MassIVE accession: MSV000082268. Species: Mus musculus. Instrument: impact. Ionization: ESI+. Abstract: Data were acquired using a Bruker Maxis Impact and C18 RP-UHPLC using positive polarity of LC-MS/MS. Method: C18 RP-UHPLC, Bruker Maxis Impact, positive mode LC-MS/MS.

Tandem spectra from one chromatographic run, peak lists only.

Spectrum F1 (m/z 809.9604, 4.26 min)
strong (>30%): 169.132 183.147 197.125 211.141 230.111 240.095 258.105 310.210 338.131 342.235 437.199 681.412 681.914 682.412 800.955 801.454 801.959 809.961

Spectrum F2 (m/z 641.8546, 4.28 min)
strong (>30%): 130.064 159.089 297.152 384.183 497.266
medium (5-30%): 101.070 160.093 185.090 187.084 204.110 231.168 256.126 298.116 315.141 410.234 469.272 498.268 610.347

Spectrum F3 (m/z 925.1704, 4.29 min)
strong (>30%): 159.090 211.141 231.167 315.142 848.115 848.451 848.785 881.137 881.471 881.808 925.171
medium (5-30%): 130.064 261.120 298.116 374.203 743.738 849.121 882.142

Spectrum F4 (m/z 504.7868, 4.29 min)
strong (>30%): 120.079 136.075 233.162 261.156
medium (5-30%): 70.066 86.095 121.082 132.100 137.078 183.147 193.096 199.178 211.142 213.088 234.165 245.183 249.155 339.199

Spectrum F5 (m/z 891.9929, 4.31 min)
strong (>30%): 136.074 181.095 292.126 342.235 421.168 681.412 891.993
medium (5-30%): 169.131 183.147 197.126 211.142 258.106 275.100 293.128 422.171 617.286 681.913 730.370

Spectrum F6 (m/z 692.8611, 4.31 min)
strong (>30%): 120.079 267.146 295.141 394.208 676.359
medium (5-30%): 204.132 217.131 227.100 245.125 268.149 296.144 326.167 351.198 395.211 450.267 460.742 471.219 677.362

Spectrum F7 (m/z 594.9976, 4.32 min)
strong (>30%): 136.074 181.095 292.125
medium (5-30%): 70.066 86.096 132.100 137.078 155.080 169.131 173.126 183.147 197.126 201.121 211.141 258.106 275.099 293.130 421.166

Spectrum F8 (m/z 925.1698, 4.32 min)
strong (>30%): 159.089 211.141 231.167 315.142 848.449 881.472 925.169
medium (5-30%): 130.063 183.147 261.121 298.116 359.225 374.203 743.740 848.117 848.783 881.140 881.806

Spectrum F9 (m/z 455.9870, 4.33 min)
strong (>30%): 136.074 181.095
medium (5-30%): 86.095 91.053 119.048 137.075 147.041 169.131 227.100 275.099 292.125 336.146 352.659 395.687 421.169 424.189 436.718 445.222

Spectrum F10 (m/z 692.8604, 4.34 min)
strong (>30%): 120.079 227.100 267.145 295.140 676.358
medium (5-30%): 204.132 217.131 245.126 268.150 296.144 326.168 351.200 394.208 450.266 460.742 471.218 473.233 677.361

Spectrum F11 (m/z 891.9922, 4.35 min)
strong (>30%): 136.074 181.095 292.126 342.234 421.167 681.411 891.991
medium (5-30%): 169.132 183.147 197.126 211.142 258.105 275.099 293.126 310.211 422.169 681.912 730.367

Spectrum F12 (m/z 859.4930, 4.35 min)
strong (>30%): 169.131 197.126 230.111 231.168 258.105 437.199 441.302 615.865 730.943 731.446 850.487 850.991 859.493
medium (5-30%): 240.095 567.307 616.364 731.946 851.491

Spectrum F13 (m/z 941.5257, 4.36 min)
strong (>30%): 136.074 292.125 421.166 941.526
medium (5-30%): 181.095 211.141 231.167 422.169 441.301 615.863 617.285 730.368 730.943 731.445 825.943 826.445 882.485 882.986

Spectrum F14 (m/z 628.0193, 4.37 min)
strong (>30%): 136.074 181.094 231.167 292.125 421.166
medium (5-30%): 70.065 86.096 137.077 169.131 183.147 197.125 211.141 258.105 264.131 275.099 293.128 422.169 617.284

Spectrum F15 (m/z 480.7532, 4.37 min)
strong (>30%): 136.074
medium (5-30%): 70.065 86.096 91.054 119.047 137.076 147.041 169.131 181.094 202.083 275.099 292.126 338.131 421.166 445.231 457.728 458.228 458.733

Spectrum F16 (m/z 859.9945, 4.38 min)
strong (>30%): 86.096 159.089 169.131 197.125 211.142 212.100 230.109 231.166 258.106 338.130 437.198 441.301 615.862 730.943 731.442 850.483 850.986 859.994

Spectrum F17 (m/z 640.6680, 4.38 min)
strong (>30%): 136.074 181.094
medium (5-30%): 137.077 147.043 169.132 275.098 292.125 293.129
weak (<5%): 70.066 86.096 119.048 182.099 197.126 202.085 258.073 421.168 507.258 595.316

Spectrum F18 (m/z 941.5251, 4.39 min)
strong (>30%): 136.074 292.125 421.166 941.525
medium (5-30%): 181.095 197.126 211.141 231.167 441.301 615.863 617.285 730.368 730.943 731.445 825.943 826.445 882.485 882.985

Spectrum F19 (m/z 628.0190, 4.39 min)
strong (>30%): 136.074 181.095 231.167 292.125 421.166
medium (5-30%): 70.066 86.096 137.077 169.131 183.146 197.126 211.142 258.104 264.131 275.099 293.128 422.169 617.285

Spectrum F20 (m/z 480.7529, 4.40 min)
strong (>30%): 136.074
medium (5-30%): 70.066 86.096 91.053 119.048 137.076 147.042 169.131 181.095 227.101 275.100 292.125 331.155 409.201 421.165 457.725 458.227 466.238

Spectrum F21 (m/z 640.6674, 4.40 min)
strong (>30%): 136.074
medium (5-30%): 86.096 119.047 137.077 147.043 169.132 181.094 197.125 275.099 292.125 595.815
weak (<5%): 182.096 202.086 258.105 264.131 293.128 580.308 620.843

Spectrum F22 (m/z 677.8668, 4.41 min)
strong (>30%): 150.056 171.147 199.106 199.141 227.101 342.176 455.260 475.217 583.315
medium (5-30%): 249.121 298.208 326.167 358.209 427.264 472.284 486.264 555.325 584.315

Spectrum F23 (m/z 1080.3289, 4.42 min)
strong (>30%): 136.074 159.090 231.167 233.126 261.120 292.125 315.141 420.182 635.343 643.858 699.373 699.873 772.906 773.406 829.447 829.948 830.451 928.513

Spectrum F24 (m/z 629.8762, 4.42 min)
strong (>30%): 86.096 136.074 181.094 183.147 292.125 421.167
medium (5-30%): 70.066 169.131 197.126 211.141 231.167 258.103 275.099 293.129 342.234 343.156 565.304 593.299

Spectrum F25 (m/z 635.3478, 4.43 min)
strong (>30%): 136.073 181.095 187.142
medium (5-30%): 70.064 86.096 101.070 110.070 137.077 169.131 182.098 183.148 188.143 197.124 211.140 215.137 216.095 217.078 292.126

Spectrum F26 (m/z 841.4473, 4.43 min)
strong (>30%): 227.100 296.193 326.166 395.258 409.204 475.216 525.296 583.318 606.353 624.365
medium (5-30%): 197.127 199.105 426.231 455.260 476.219 508.274 584.318 625.366

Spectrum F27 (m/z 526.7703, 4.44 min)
strong (>30%): 120.079 166.084 217.131 219.146 227.100 245.125
medium (5-30%): 121.083 141.100 169.095 199.105 247.141 265.151 316.162 318.178 326.167 374.167 415.229 471.218

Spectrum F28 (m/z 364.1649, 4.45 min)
strong (>30%): 120.079 326.140
medium (5-30%): 103.053 121.083 222.099 285.124 317.134
weak (<5%): 221.092 235.089 262.122 275.126 284.131 319.093 327.144 335.149 340.138 341.142 349.144

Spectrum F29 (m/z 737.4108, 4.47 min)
strong (>30%): 183.147 211.141 217.079 342.235
medium (5-30%): 70.066 110.070 189.084 245.183 251.147 316.146 343.238 461.730 510.256 559.229 566.798 615.323 615.825 672.313

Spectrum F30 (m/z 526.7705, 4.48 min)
strong (>30%): 120.079 166.084 217.130 219.146 227.100 245.125
medium (5-30%): 121.083 141.101 169.096 199.106 218.132 246.128 247.140 316.162 318.177 326.166 374.167 471.216

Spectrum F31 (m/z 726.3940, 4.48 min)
strong (>30%): 197.126 199.105 227.100 296.193 326.167 342.176 395.260 455.259 475.216 583.318
medium (5-30%): 150.056 169.132 249.123 427.264 476.219 492.313 555.325 584.319

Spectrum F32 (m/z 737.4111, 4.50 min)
strong (>30%): 183.146 211.141 217.078 342.234
medium (5-30%): 70.065 110.069 184.150 189.085 245.183 251.148 316.146 343.237 461.729 510.256 559.229 615.323 615.823 672.314

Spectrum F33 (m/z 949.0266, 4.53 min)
strong (>30%): 169.132 197.126 279.131 307.125 436.167 441.302 730.944 731.445 745.370 949.026
medium (5-30%): 136.073 211.141 231.168 310.209 615.862 632.286 833.443 833.947

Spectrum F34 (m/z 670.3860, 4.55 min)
strong (>30%): 86.096 136.074 169.131 181.095 183.146 199.178 211.141 227.172 292.126 421.170 647.331
medium (5-30%): 132.100 197.126 228.176 258.104 342.234 648.335 654.369

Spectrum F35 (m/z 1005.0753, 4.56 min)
strong (>30%): 136.074 227.173 292.126 342.235 421.166 647.332 1005.076
medium (5-30%): 199.178 201.120 258.106 296.194 300.189 390.235 518.291 527.274 534.250 648.335 995.593

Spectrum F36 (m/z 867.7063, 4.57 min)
strong (>30%): 120.079 223.152 251.147 323.167 392.187 410.200 640.359
medium (5-30%): 110.070 136.074 226.116 252.150 278.145 295.135 344.176 395.226 491.255 583.316 641.362

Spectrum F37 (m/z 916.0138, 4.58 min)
strong (>30%): 144.063 161.090 187.142 215.136 274.172 484.307 916.014
medium (5-30%): 183.148 201.122 211.142 217.131 245.123 296.193 300.188 340.158 431.210 485.310 583.317

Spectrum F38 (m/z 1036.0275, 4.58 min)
strong (>30%): 428.209 442.224
medium (5-30%): 120.079 187.142 195.110 215.137 226.115 278.146 296.157 323.167 331.158 345.173 395.226 429.213 443.228 526.264 640.358 673.330

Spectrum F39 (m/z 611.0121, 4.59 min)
strong (>30%): 144.064 161.090 187.142
medium (5-30%): 86.097 110.070 129.100 136.075 142.119 143.116 183.148 188.148 211.141 215.138 251.147 257.146 274.172 365.188 461.282

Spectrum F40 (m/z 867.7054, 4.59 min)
strong (>30%): 120.080 223.152 251.147 323.168 392.188 640.360
medium (5-30%): 110.070 159.112 212.137 226.117 278.147 295.138 344.177 395.223 410.198 491.257 526.261 641.364

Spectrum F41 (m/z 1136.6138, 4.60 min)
strong (>30%): 601.328 602.330
medium (5-30%): 147.074 197.125 260.157 296.193 340.157 342.175 455.260 504.276 603.333 638.342 700.396 887.961 888.460 933.531 1032.597 1033.593

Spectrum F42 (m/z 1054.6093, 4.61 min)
strong (>30%): 647.333 1054.610
medium (5-30%): 136.074 199.178 227.172 258.105 292.126 390.235 421.167 441.302 518.292 534.250 619.338 648.336 843.452 939.028 939.529 956.536

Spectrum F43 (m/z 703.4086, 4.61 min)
strong (>30%): 86.096 136.074 181.095 183.147 199.178 227.172 231.168 258.106 292.125 421.167 647.332
medium (5-30%): 169.131 197.126 211.141 390.234 518.292 534.251 648.337

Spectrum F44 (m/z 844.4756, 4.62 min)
strong (>30%): 183.147 187.142 211.141 215.136 342.235
medium (5-30%): 188.145 245.183 316.183 343.238 431.209 530.275 552.370 607.315 673.861 722.388 778.928 779.431 844.475

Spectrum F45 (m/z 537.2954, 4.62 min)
strong (>30%): 86.096 136.074 199.177
medium (5-30%): 70.066 84.044 102.054 137.078 169.130 181.095 197.125 227.172 249.156 258.107 292.125 421.163 457.730 514.270 514.768

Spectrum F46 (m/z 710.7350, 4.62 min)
strong (>30%): 86.096 136.074 181.096 199.177 227.173 292.126
medium (5-30%): 70.066 120.080 169.131 183.146 197.127 200.180 211.140 231.167 249.156 258.105 390.234 421.169

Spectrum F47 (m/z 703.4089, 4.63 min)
strong (>30%): 86.096 136.074 199.178 227.172 231.167 258.106 292.126 421.167 647.332
medium (5-30%): 169.132 181.094 183.146 197.126 211.140 390.235 518.295 534.249 648.336

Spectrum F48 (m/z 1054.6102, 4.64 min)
strong (>30%): 227.173 292.126 421.167 441.302 647.333 1054.610
medium (5-30%): 136.074 199.178 258.105 390.234 518.292 534.250 619.338 648.336 843.453 939.027 939.528 956.537

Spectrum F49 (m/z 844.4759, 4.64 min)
strong (>30%): 183.147 187.142 211.141 215.136 342.235
medium (5-30%): 188.145 217.079 245.184 251.145 316.183 343.238 431.208 494.228 512.264 530.275 552.371 607.309 844.476

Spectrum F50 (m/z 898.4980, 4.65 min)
strong (>30%): 120.079 136.073 169.132 173.126 181.095 183.147 187.142 197.126 201.121 211.142 215.137 217.131 226.117 292.126 300.188 421.166 898.501
medium (5-30%): 129.099

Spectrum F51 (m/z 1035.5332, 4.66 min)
strong (>30%): 323.168 392.189 410.199 640.359 641.363
medium (5-30%): 120.080 212.137 226.115 295.136 393.191 395.224 428.210 442.225 491.256 526.265 543.308 673.330 922.452

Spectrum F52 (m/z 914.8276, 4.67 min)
strong (>30%): 227.100 326.167 340.159 342.177 453.239 455.260 475.217 583.317 584.319 638.341 653.354 654.358
medium (5-30%): 201.120 226.117 249.122 296.193 476.221 635.344

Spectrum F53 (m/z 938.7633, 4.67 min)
strong (>30%): 120.079 129.101 136.073 169.132 183.147 187.141 197.125 211.142 215.136 258.105 292.126 299.205 342.235 421.166 681.409 871.946 928.488 928.994

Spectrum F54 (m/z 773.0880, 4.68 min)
strong (>30%): 136.075 150.057 199.105 200.136 217.131 227.100 245.126 249.124 326.169 340.159 342.178 455.259 475.219 583.314 584.317 638.346
medium (5-30%): 120.079 235.140

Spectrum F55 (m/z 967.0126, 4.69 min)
strong (>30%): 227.100 326.167 342.177 455.261 475.216 583.317 584.320 638.344
medium (5-30%): 197.127 199.105 217.131 235.141 245.125 249.124 263.136 296.193 340.157 888.457

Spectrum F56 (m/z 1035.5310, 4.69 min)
strong (>30%): 323.167 392.188 410.198 640.360 641.363
medium (5-30%): 120.080 212.137 226.116 295.136 296.157 393.191 395.223 491.256 526.264 543.309 673.329 922.453 942.813

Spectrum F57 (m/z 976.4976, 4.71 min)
strong (>30%): 136.074 217.131 235.141 245.125 263.135 340.158 475.218 709.692 710.027
medium (5-30%): 360.188 453.242 700.352 700.855 710.359 756.893 757.394 910.716 910.966

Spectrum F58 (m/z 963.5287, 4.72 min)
strong (>30%): 136.074 169.132 197.126 227.100 231.168 299.204 326.168 441.303 455.260 475.217 583.317 638.344 798.413 871.945 872.449 928.488 928.990 929.489

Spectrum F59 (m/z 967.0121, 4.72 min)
strong (>30%): 136.074 169.131 197.126 227.100 231.167 299.204 326.168 455.260 475.217 583.317 638.344 798.412 798.916 871.947 872.447 928.488 928.989 929.492

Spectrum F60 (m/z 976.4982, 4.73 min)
strong (>30%): 136.074 217.131 235.141 245.125 263.136 340.158 360.187 475.218 709.692
medium (5-30%): 226.117 453.240 700.353 700.851 710.028 710.361 757.396 910.718 910.966
